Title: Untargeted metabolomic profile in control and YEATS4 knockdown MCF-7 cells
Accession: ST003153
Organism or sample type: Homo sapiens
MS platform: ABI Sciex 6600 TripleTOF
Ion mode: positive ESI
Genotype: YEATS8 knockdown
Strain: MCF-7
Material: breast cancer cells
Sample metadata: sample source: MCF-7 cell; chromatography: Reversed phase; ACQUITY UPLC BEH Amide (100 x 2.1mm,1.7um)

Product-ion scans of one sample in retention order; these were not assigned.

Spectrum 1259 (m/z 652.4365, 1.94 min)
mz,intensity
184.0779,100
185.0841,31
635.4107,31
177.1186,18
45.0368,12
186.0797,12
89.0652,6
133.0972,6
146.0440,6
181.9315,6
210.9473,6
233.8600,6
292.0927,6
294.1788,6
324.9288,6
336.1064,6
383.1912,6
441.2877,6
460.0406,6
469.4598,6
547.7992,6
602.7125,6
607.3724,6
634.4263,6
640.9385,6
466.1011,5
466.2528,5
467.7561,5

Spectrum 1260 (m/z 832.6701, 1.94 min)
mz,intensity
184.0798,100
125.0023,4
185.0880,4
355.0800,4
472.8397,4
652.5180,4
691.5547,4
773.5148,4

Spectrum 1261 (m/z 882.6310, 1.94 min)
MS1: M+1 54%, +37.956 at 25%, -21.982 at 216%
mz,intensity
832.6266,100
882.6390,55
184.0779,31
781.6072,10
814.5783,10
72.1029,5
121.0230,5
126.0257,5
163.2089,5
220.8503,5
322.2945,5
325.3520,5
346.6719,5
493.4520,5
522.3661,5
534.3246,5
607.4451,5
625.5267,5
641.2302,5
648.4426,5
666.9531,5
679.5370,5
701.5134,5
732.5202,5
733.6161,5
742.2286,5
773.5539,5
784.5883,5

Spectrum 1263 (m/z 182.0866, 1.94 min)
mz,intensity
91.0566,100
119.0525,60
93.0589,40
95.0543,40
97.0542,40
98.9784,40
123.0509,40
136.0860,40
166.9942,40
55.9805,20
78.0355,20
81.0447,20
95.9938,20
99.9806,20
109.0677,20
110.8701,20
124.0820,20
125.1142,20
137.0500,20
138.0043,20
139.1259,20
140.0524,20
147.0499,20
163.1860,20
165.0368,20
44.0512,17
45.0360,17
69.0127,17

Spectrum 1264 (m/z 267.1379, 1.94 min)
mz,intensity
123.0821,100
81.0447,72
122.0723,62
124.0914,38
136.0647,38
209.1452,31
98.9854,23
137.0698,23
151.1027,23
237.1430,23
95.0858,15
232.1101,15
234.1787,15
239.1600,15
55.0622,8
65.0107,8
67.0526,8
79.0493,8
88.0800,8
96.0448,8
101.0614,8
105.0718,8
112.0705,8
114.0415,8
118.0945,8
120.0852,8
128.0631,8
133.0537,8

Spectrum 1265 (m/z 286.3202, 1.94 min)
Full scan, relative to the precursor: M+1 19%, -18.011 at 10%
mz,intensity
243.1034,100
286.3169,100
97.0999,67
179.1391,67
268.3105,67
57.0699,33
71.0887,33
76.0434,33
81.0726,33
83.0535,33
93.0711,33
101.0571,33
112.0408,33
130.1534,33
136.0663,33
157.0827,33
157.9859,33
173.0707,33
198.0648,33
209.1452,33
215.1158,33
216.1374,33
229.0584,33
241.0567,33
242.0921,33
254.0799,33
257.1198,33
267.1308,33

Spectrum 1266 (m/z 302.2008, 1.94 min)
mz,intensity
60.0432,100
70.0651,100
240.2784,100
232.1208,75
59.0606,25
71.0863,25
76.0409,25
81.0726,25
81.9748,25
84.0490,25
85.1024,25
95.0885,25
112.9291,25
114.1225,25
116.0750,25
119.9112,25
120.0682,25
127.0869,25
144.9273,25
149.0951,25
151.0526,25
152.0370,25
171.0797,25
219.9662,25
243.1099,25
246.2271,25
257.1108,25
266.2633,25

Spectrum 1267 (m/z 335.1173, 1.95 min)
mz,intensity
160.0469,100
114.0415,56
176.0695,56
91.0552,22
138.9503,22
44.0512,11
93.0738,11
95.0406,11
98.0272,11
143.0655,11
148.0964,11
157.9611,11
205.1303,11
210.8968,11
221.7791,11
232.1208,11
251.8357,11
267.0482,11
302.2464,11
303.7117,11
216.0527,10
218.8358,10
220.2268,10
228.1808,10
230.7717,10
231.0087,10
233.1883,10
234.1895,10

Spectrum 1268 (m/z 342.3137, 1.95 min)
mz,intensity
282.2909,100
283.2717,46
99.0581,23
160.0469,23
53.0044,11
55.9269,11
62.0625,11
63.9353,11
67.0560,11
87.0529,11
121.1007,11
124.0428,11
128.0456,11
194.1837,11
199.1224,11
237.1538,11
248.0498,11
256.2755,11
264.8457,11
278.1317,11
280.0334,11
283.0257,11
307.2365,11
308.1412,11
324.1144,11
324.2738,11
227.7607,10
228.9712,10

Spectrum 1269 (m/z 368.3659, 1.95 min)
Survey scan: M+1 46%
mz,intensity
309.3017,100
275.0931,50
282.2815,50
43.0191,25
56.0521,25
67.0411,25
72.0398,25
72.9828,25
81.0700,25
83.0893,25
99.0679,25
101.0642,25
157.9135,25
169.9602,25
170.8776,25
176.1515,25
177.1508,25
186.9227,25
198.2013,25
263.8860,25
265.1545,25
314.1327,25
316.7010,25
325.0968,25
328.3534,25
336.3727,25
351.1644,25
267.8065,21

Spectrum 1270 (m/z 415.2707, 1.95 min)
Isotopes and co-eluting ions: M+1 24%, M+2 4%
mz,intensity
169.1020,100
141.1039,30
70.0674,27
134.0867,20
229.1626,16
86.0997,15
247.1740,10
282.1941,9
300.2024,7
397.2669,5
116.0781,3
144.0691,3
347.1361,3
157.1391,2
185.1381,2
187.1476,2
254.1986,2
310.1946,2
318.2109,2
415.2732,2

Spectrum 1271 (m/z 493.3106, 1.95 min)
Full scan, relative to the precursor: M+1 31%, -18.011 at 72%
mz,intensity
339.3045,100
155.0147,71
169.1075,31
265.2621,24
475.3194,18
83.0881,12
86.0958,12
111.1233,12
121.1038,12
137.0106,12
229.0542,12
229.1584,12
57.0338,6
67.0595,6
78.0727,6
81.0738,6
92.0328,6
97.0750,6
98.9854,6
116.0523,6
134.0835,6
141.1105,6
147.0737,6
151.1563,6
163.1519,6
165.1686,6
175.1179,6
184.0841,6

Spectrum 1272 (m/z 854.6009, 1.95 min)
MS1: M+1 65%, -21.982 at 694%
mz,intensity
854.5969,100
184.0784,60
339.2916,25
544.3522,12
795.5123,12
86.0997,6
153.1324,6
155.0164,6
218.2333,6
232.8043,6
253.2651,6
265.2484,6
361.2646,6
416.3306,6
485.2273,6
502.6615,6
609.7869,6
628.0862,6
655.6286,6
681.9184,6
700.4695,6
730.9215,6
752.5656,6
753.5529,6
756.4800,6
757.2842,6
769.5350,6
769.9678,6

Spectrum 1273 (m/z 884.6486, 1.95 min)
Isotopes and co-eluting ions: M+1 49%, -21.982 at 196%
mz,intensity
884.6422,100
184.0784,14
854.6133,11
783.5906,6
799.5963,6
866.5817,6
138.8459,3
193.0007,3
199.9304,3
249.8259,3
262.0627,3
266.0799,3
272.1153,3
302.1096,3
342.1295,3
356.7034,3
397.9142,3
406.0148,3
413.2566,3
461.2723,3
483.0195,3
542.9497,3
551.5369,3
559.2738,3
598.7493,3
683.3688,3
725.5627,3
747.5696,3

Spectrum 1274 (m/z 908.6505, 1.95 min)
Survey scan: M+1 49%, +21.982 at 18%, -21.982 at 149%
mz,intensity
908.6412,100
884.6589,74
184.0803,40
126.8842,10
177.8174,10
210.0120,10
246.1521,10
262.1993,10
262.9098,10
299.1125,10
379.7446,10
379.9254,10
402.7394,10
467.8484,10
555.3522,10
559.1276,10
564.8980,10
577.9831,10
594.3865,10
596.0425,10
619.9030,10
630.1871,10
658.9109,10
682.6819,10
704.4738,10
726.4866,10
729.4785,10
754.5485,10

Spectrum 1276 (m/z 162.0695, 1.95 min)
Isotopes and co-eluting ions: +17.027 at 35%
mz,intensity
134.0737,100
61.0273,50
80.0508,50
106.0667,50
107.0634,50
146.0393,50
47.9030,25
69.0396,25
70.0686,25
90.0229,25
91.0418,25
97.0348,25
108.0428,25
116.0554,25
117.0537,25
118.0624,25
135.0665,25
146.8267,25
159.2053,25
41.0178,21
43.9402,21
47.0615,21
55.0507,21
57.0327,21
59.0509,21
62.0515,21
65.0425,21
66.0494,21

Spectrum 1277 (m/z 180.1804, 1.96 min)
mz,intensity
107.0517,100
45.0332,50
97.9952,50
41.0376,38
122.1002,38
137.0616,38
57.0741,25
77.0405,25
79.0568,25
81.0662,25
85.0285,25
112.0660,25
131.9682,25
138.0406,25
55.0549,13
61.0053,13
62.9291,13
67.0480,13
68.9975,13
70.0663,13
74.0287,13
81.9684,13
83.0868,13
84.0851,13
91.0472,13
91.8643,13
93.0522,13
96.0819,13

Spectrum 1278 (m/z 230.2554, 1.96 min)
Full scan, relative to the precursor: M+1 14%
mz,intensity
57.0709,100
170.0775,100
58.0690,67
171.0576,67
43.0422,33
68.0030,33
77.0455,33
111.0596,33
121.0558,33
133.0407,33
140.0541,33
157.0493,33
158.0883,33
159.8461,33
167.0614,33
180.0865,33
185.0616,33
151.0475,29
151.1580,29
153.0420,29
154.0311,29
154.9080,29
163.1124,29
167.9162,29
168.1859,29
172.9302,29
173.8981,29
174.1799,29

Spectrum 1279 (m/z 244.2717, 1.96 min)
mz,intensity
83.0868,100
95.0872,74
81.0713,66
180.1808,56
97.1040,55
107.0866,52
55.0549,48
69.0711,42
163.1555,38
57.0699,33
93.0711,30
67.0537,28
121.1053,25
43.0542,25
71.0875,23
111.0818,21
79.0543,20
130.0652,14
124.1180,14
109.1044,11
100.0818,10
86.0632,10
114.0925,9
125.0985,9
85.0687,8
173.1373,8
41.0403,7
181.1650,7

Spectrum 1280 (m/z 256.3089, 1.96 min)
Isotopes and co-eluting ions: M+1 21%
mz,intensity
256.3114,100
60.0813,29
57.0720,13
43.0551,6
71.0863,5
41.0394,3
44.0502,3
55.0559,3
69.0734,3
81.0738,3
83.0881,3
85.1011,3
95.0858,3
97.1013,3
121.1053,3
124.1164,3
125.1000,3
137.0994,3
181.1669,3
45.0351,2
67.0514,2
74.0166,2
79.0568,2
95.9057,2
96.0792,2
99.0665,2
100.0790,2
101.8895,2

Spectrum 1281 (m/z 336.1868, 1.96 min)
mz,intensity
105.0703,100
256.3069,71
161.0513,18
43.0551,9
57.0699,9
69.0512,9
79.0581,9
89.0614,9
124.1102,9
157.0528,9
160.0434,9
170.2022,9
176.0713,9
177.0443,9
214.2736,9
232.1272,9
261.1353,9
285.0935,9
296.2465,9
308.2029,9
230.9297,8
233.9250,8
234.1959,8
235.0979,8
237.2729,8
238.2871,8
239.1708,8
239.7994,8

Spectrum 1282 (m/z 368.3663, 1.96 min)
mz,intensity
309.2844,100
336.1923,46
55.0799,30
55.9932,30
71.0852,30
308.3065,30
47.9059,15
69.0723,15
73.0837,15
87.0451,15
101.0600,15
105.0646,15
136.9185,15
162.2072,15
177.1583,15
182.1329,15
194.2288,15
218.7984,15
237.7558,15
261.0649,15
278.1364,15
288.1342,15
290.0721,15
313.3063,15
323.0728,15
336.3495,15
351.1775,15
277.0078,13

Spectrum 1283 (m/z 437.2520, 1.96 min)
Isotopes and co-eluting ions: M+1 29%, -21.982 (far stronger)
mz,intensity
393.2407,100
419.2376,100
116.0720,50
193.1159,50
235.0376,50
301.7653,50
309.2918,50
313.8637,50
318.2886,50
322.7571,50
333.9234,50
335.1984,50
341.0645,50
382.4497,50
278.7766,43
278.9057,43
281.0503,43
281.7575,43
289.3091,43
290.9536,43
292.0190,43
292.7519,43
294.7680,43
316.6860,43
322.6561,43
323.1890,43
324.1118,43
324.8055,43

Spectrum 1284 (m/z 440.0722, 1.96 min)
mz,intensity
440.0703,100
139.0381,30
437.2623,30
141.0371,20
74.9931,10
81.0738,10
103.0547,10
136.0598,10
153.1429,10
302.0314,10
314.1128,10
325.8321,10
355.9632,10
392.9677,10
419.2204,10
423.2498,10
282.0879,9
283.9651,9
285.8011,9
287.3332,9
289.7969,9
290.0075,9
290.8865,9
291.9853,9
319.2572,9
329.8066,9
329.9827,9
333.0815,9

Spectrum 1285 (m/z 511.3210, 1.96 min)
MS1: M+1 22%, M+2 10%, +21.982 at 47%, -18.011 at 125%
mz,intensity
339.3045,100
155.0147,8
475.3011,8
95.0872,6
440.0674,6
83.0855,4
98.9868,4
247.2536,4

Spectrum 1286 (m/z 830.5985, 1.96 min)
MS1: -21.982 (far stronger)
mz,intensity
830.5981,100
184.0764,22
339.3019,20
168.0711,5
340.3071,5
522.4059,5
647.5319,5
771.5363,5
120.9600,3
157.0123,3
162.0802,3
167.1359,3
193.8588,3
271.2188,3
308.7286,3
309.7468,3
329.9547,3
428.4032,3
520.3361,3
535.3237,3
573.9863,3
592.9210,3
599.0107,3
605.9823,3
689.4957,3
718.0716,3
726.5245,3
728.7119,3

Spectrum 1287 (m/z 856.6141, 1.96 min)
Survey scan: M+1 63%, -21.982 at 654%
mz,intensity
856.6194,100
830.6062,56
184.0822,18
771.5441,14
755.5757,9
796.5552,9
838.6086,9
95.0611,5
104.1074,5
138.0737,5
175.1346,5
185.0827,5
201.9005,5
228.1108,5
300.8066,5
305.7971,5
310.0090,5
329.7122,5
334.2779,5
337.1077,5
365.1509,5
378.2699,5
387.4183,5
424.2248,5
457.7867,5
459.4450,5
517.5540,5
546.3574,5

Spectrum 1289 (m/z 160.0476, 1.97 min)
mz,intensity
114.0430,100
76.0544,50
77.0430,50
117.0613,50
118.0747,50
131.0786,50
133.0570,50
40.9594,43
42.9491,43
44.9823,43
51.9092,43
54.9559,43
59.0002,43
60.9801,43
64.0264,43
65.0448,43
66.0323,43
66.9479,43
74.9822,43
76.9345,43
83.0612,43
84.0310,43
84.9896,43
86.0697,43
107.8953,43
113.0785,43
114.9377,43
118.9559,43

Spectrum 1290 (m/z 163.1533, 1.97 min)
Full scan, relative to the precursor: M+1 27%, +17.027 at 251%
mz,intensity
45.0341,100
117.0613,100
80.0521,60
130.0717,60
136.0647,60
41.0395,40
57.0720,40
84.0826,40
106.0653,40
132.0813,40
135.0748,40
55.0570,20
69.0606,20
77.0480,20
81.0473,20
91.0620,20
93.0603,20
108.0501,20
110.0799,20
115.0553,20
118.0533,20
119.0372,20
120.0898,20
129.1421,20
131.0689,20
132.9273,20
137.9730,20
140.9237,20

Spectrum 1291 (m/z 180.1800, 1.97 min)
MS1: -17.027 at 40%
mz,intensity
45.0332,100
107.0503,88
41.0386,20
55.0549,20
97.9938,20
112.0616,20
53.0392,14
67.0561,14
68.0285,14
69.0688,14
74.0287,14
79.0556,14
106.0682,14
115.0583,14
122.0956,14
124.1149,14
138.0440,14
43.0182,7
45.9212,7
57.0657,7
60.0465,7
70.0428,7
75.0199,7
81.0688,7
82.0677,7
83.0868,7
84.0839,7
89.0575,7

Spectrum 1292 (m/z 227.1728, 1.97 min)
mz,intensity
95.0872,100
55.0549,67
57.0699,67
67.0561,67
70.0745,67
80.0609,67
81.0713,67
84.0890,67
98.1051,67
107.0881,67
124.1149,67
139.1359,67
41.0386,33
43.0505,33
56.0594,33
69.0664,33
72.0828,33
79.0543,33
82.0753,33
83.0497,33
86.0945,33
92.0328,33
93.0725,33
96.0434,33
97.0667,33
99.0554,33
101.0190,33
101.9520,33

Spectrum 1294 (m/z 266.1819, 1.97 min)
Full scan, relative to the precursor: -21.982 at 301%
mz,intensity
136.0631,100
103.0433,6
59.0509,4
73.0273,4
119.0357,4

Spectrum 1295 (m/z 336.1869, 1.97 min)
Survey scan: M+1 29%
mz,intensity
336.1872,100
105.0718,77
160.0470,7
79.0581,4
136.0647,4
161.0513,4
232.1252,4
57.0667,2
73.0273,2
77.0455,2
89.0628,2
117.8900,2
119.0403,2
159.1238,2
177.0742,2
207.1199,2
266.1052,2
272.0574,2
276.2389,2
290.3140,2
303.9886,2
318.0280,2
215.9949,2
216.9668,2
217.8744,2
219.0647,2
226.1749,2
227.7947,2

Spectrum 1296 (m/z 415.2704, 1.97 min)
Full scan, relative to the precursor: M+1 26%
mz,intensity
169.1021,100
70.0675,46
141.1039,30
86.0997,26
134.0851,20
282.1871,15
229.1649,12
247.1785,12
300.2050,7
157.1409,4
185.1382,4
397.2586,4
336.1898,3
99.0568,2
116.0736,2
144.0675,2
237.1690,2
254.2009,2
293.1874,2
318.2110,2

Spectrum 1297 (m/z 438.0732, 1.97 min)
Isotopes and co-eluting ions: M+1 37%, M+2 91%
mz,intensity
438.0768,100
139.0348,33
169.0966,33
86.0997,25
70.0675,17
282.1895,17
394.2392,17
81.0523,8
120.0790,8
134.0786,8
141.1106,8
185.1229,8
188.1044,8
215.1139,8
229.1585,8
239.1557,8
247.1852,8
254.1942,8
280.1346,8
300.1903,8
352.9101,8
375.0870,8
382.8182,8
396.9058,8
404.1764,8
420.3118,8
421.0843,8
302.7769,7

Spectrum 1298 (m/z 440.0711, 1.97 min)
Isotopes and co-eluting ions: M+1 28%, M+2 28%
mz,intensity
440.0705,100
438.0680,32
139.0365,16
141.0321,16
87.1041,8
112.0453,8
209.1677,8
223.0451,8
253.1534,8
271.7075,8
292.7784,8
302.0462,8
349.3707,8
372.1667,8
392.1575,8
403.2728,8
431.4193,8
438.2386,8
276.3253,7
280.1276,7
280.3487,7
291.1671,7
299.0421,7
300.1636,7
300.7628,7
301.0212,7
319.2372,7
322.3610,7

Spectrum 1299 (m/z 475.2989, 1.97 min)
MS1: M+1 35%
mz,intensity
137.0040,100
155.0112,60
211.0500,60
339.3072,60
81.0739,40
193.0281,40
440.0764,40
55.0518,20
57.0349,20
95.0886,20
98.9827,20
123.1211,20
150.1180,20
184.0784,20
193.2312,20
197.9245,20
198.1440,20
216.0156,20
245.1302,20
256.1811,20
257.0613,20
266.1052,20
293.1778,20
301.7410,20
310.1155,20
324.9246,20
340.2191,20
362.1307,20

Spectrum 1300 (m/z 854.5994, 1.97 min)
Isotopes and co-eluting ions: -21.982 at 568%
mz,intensity
854.6054,100
184.0765,45
836.5752,11
475.2920,8
599.5132,8
795.5284,8
96.1054,4
137.0057,4
155.0200,4
157.0881,4
202.8682,4
215.1592,4
333.2125,4
339.2917,4
370.9017,4
466.5576,4
481.0880,4
524.3223,4
568.3472,4
607.5161,4
641.3530,4
679.4400,4
699.2206,4
749.4193,4
753.5454,4
754.5179,4
769.5080,4
818.5724,4

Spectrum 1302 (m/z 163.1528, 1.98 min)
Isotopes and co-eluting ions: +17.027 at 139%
mz,intensity
117.0598,100
45.0351,75
130.0733,75
79.0531,50
120.0452,50
146.0512,50
55.0121,25
57.0731,25
77.0443,25
77.9337,25
80.0496,25
84.0864,25
93.0576,25
106.0725,25
118.0380,25
119.0433,25
132.0926,25
135.0617,25
136.0647,25
41.0386,21
51.0341,21
53.9819,21
56.0216,21
56.8906,21
60.0541,21
62.9280,21
63.0898,21
64.0725,21

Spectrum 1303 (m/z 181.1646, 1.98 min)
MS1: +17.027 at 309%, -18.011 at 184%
mz,intensity
98.9771,100
45.0351,12
54.9861,12
77.0406,12
56.9638,8
71.9552,8
79.0556,8
80.0546,8
134.0623,8
136.0647,8
149.0266,8
163.0460,8
43.0173,4
64.0062,4
68.0599,4
69.0501,4
72.0685,4
81.0701,4
83.0881,4
96.0613,4
97.0030,4
97.9910,4
107.0547,4
108.0589,4
109.0399,4
110.0873,4
111.0345,4
117.0598,4

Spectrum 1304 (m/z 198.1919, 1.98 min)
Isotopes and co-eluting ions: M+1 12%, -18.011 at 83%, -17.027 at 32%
mz,intensity
98.9771,100
69.0699,60
83.0868,60
57.0688,40
42.0330,20
43.0542,20
44.0111,20
55.0205,20
60.0410,20
67.0538,20
71.0283,20
79.0481,20
81.0612,20
82.0651,20
84.0903,20
95.0516,20
97.1027,20
114.0325,20
121.0342,20
122.0692,20
125.0749,20
128.1093,20
136.0500,20
137.0386,20
169.0911,20
170.0757,20
180.0753,20
181.0232,20

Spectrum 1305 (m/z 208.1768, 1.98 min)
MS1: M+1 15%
mz,intensity
208.1749,100
193.1550,23
192.1446,12
55.0559,6
57.0349,6
59.0488,6
69.0688,6
70.0675,6
71.0627,6
79.0568,6
110.8983,6
177.1191,6
178.1287,6
180.0828,6
190.1162,6
58.0669,3
67.0307,3
81.0751,3
82.0448,3
86.0632,3
88.0695,3
93.0712,3
96.0820,3
97.0681,3
100.0791,3
105.0603,3
106.0450,3
108.0151,3

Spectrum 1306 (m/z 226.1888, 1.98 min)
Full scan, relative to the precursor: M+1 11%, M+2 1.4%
mz,intensity
83.0868,100
55.0570,82
69.0711,81
81.0726,50
97.1041,44
93.0712,34
107.0867,31
41.0395,30
95.0858,27
79.0568,22
57.0699,17
114.0971,17
67.0549,15
86.0619,15
121.1053,15
43.0569,12
100.0791,12
110.0961,12
111.0834,12
163.1519,12
42.0367,9
71.0887,9
85.0674,9
124.1133,9
173.1429,9
180.1847,9
208.1729,9
44.0139,6

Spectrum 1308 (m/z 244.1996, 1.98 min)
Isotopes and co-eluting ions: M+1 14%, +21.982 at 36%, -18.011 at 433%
mz,intensity
83.0881,100
81.0713,60
95.0886,55
69.0711,50
97.1041,50
107.0881,49
55.0559,45
180.1809,41
57.0720,32
121.1022,31
163.1519,29
93.0712,27
67.0561,24
79.0581,24
71.0875,24
124.1180,17
111.0819,16
100.0777,16
43.0560,15
110.0991,15
114.0940,13
125.1017,12
86.0632,11
131.0914,11
138.1299,10
109.1059,10
135.1189,8
91.0553,8

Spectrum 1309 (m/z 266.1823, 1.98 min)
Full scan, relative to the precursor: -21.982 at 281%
mz,intensity
136.0664,100
180.1771,18
95.0900,6
97.1013,6
100.0791,6
55.0528,5
81.0739,5
83.0894,5
91.0580,5
107.0881,5
111.0819,5
138.1299,5
163.1573,5
57.0731,3
59.0488,3
67.0572,3
69.0699,3
93.0712,3
101.0628,3
109.1074,3
115.0824,3
119.0357,3
121.1100,3
124.1133,3
131.0882,3
181.1670,3
190.1666,3
208.1729,3

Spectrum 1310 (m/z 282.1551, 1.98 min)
mz,intensity
136.0664,100
69.0711,22
121.0899,22
171.1220,22
223.9927,22
251.9964,22
70.0710,11
77.0406,11
88.0247,11
97.0944,11
99.0722,11
119.0372,11
131.0641,11
148.0605,11
149.0334,11
151.0337,11
168.1458,11
177.2257,11
187.0919,11
190.0561,11
211.1480,11
215.1365,11
220.1768,11
222.1351,11
240.9848,11
264.1875,11
266.1006,11
183.0959,9

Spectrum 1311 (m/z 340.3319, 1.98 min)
mz,intensity
322.2550,100
96.0834,53
281.2625,46
209.1697,43
114.0956,29
227.1863,29
280.2687,18
113.1099,12
136.0680,12
208.1749,12
226.2151,12
55.0518,6
59.0336,6
65.0391,6
69.0734,6
79.0568,6
82.0448,6
84.0787,6
90.0589,6
95.0913,6
115.0779,6
149.8598,6
158.0478,6
159.0990,6
164.0777,6
175.1068,6
179.0565,6
181.1670,6

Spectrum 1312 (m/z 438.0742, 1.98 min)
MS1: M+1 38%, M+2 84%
mz,intensity
438.0680,100
227.1884,14
431.2967,14
127.9407,7
136.0680,7
139.0348,7
281.2695,7
300.0394,7
322.2550,7
335.1702,7
340.2554,7
434.2232,7
255.1317,6
259.2109,6
262.8210,6
265.3080,6
266.2519,6
267.9884,6
273.1132,6
277.2653,6
280.2899,6
282.2674,6
282.6926,6
283.0187,6
287.8290,6
290.0555,6
291.0616,6
292.9973,6

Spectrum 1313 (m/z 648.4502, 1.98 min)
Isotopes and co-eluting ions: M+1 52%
mz,intensity
184.0803,100
648.4551,74
86.0997,9
131.0721,9
438.0651,9
631.3733,9
93.9327,4
125.0058,4
133.0910,4
184.8572,4
287.1785,4
305.1561,4
355.7486,4
357.0380,4
393.2269,4
439.1806,4
466.0053,4
471.4058,4
472.3950,4
487.4776,4
507.4023,4
646.4169,4
391.2063,4
394.3788,4
394.6774,4
395.9908,4
445.3279,4
453.9910,4

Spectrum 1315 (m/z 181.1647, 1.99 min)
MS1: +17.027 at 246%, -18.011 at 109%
mz,intensity
98.9798,100
54.9881,13
71.9563,13
80.0608,13
134.0687,13
67.0399,6
77.0430,6
79.0593,6
81.0523,6
82.0689,6
94.0471,6
95.0857,6
108.0486,6
113.1248,6
119.0110,6
123.0805,6
124.1179,6
125.0921,6
128.9456,6
135.0142,6
136.0433,6
149.0350,6
163.0477,6
166.1452,6
44.9643,5
46.0374,5
52.9389,5
121.0356,5

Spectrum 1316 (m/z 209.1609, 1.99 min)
mz,intensity
98.9770,100
87.0568,50
153.1063,50
194.1581,50
45.0341,25
59.0347,25
93.0494,25
94.0648,25
98.0800,25
111.0744,25
125.0858,25
132.0392,25
134.0606,25
138.0620,25
143.8515,25
149.1105,25
152.1080,25
163.0836,25
164.0506,25
181.1744,25
193.1392,25
134.1713,21
135.0795,21
137.8276,21
140.8602,21
143.0923,21
145.0677,21
147.0583,21
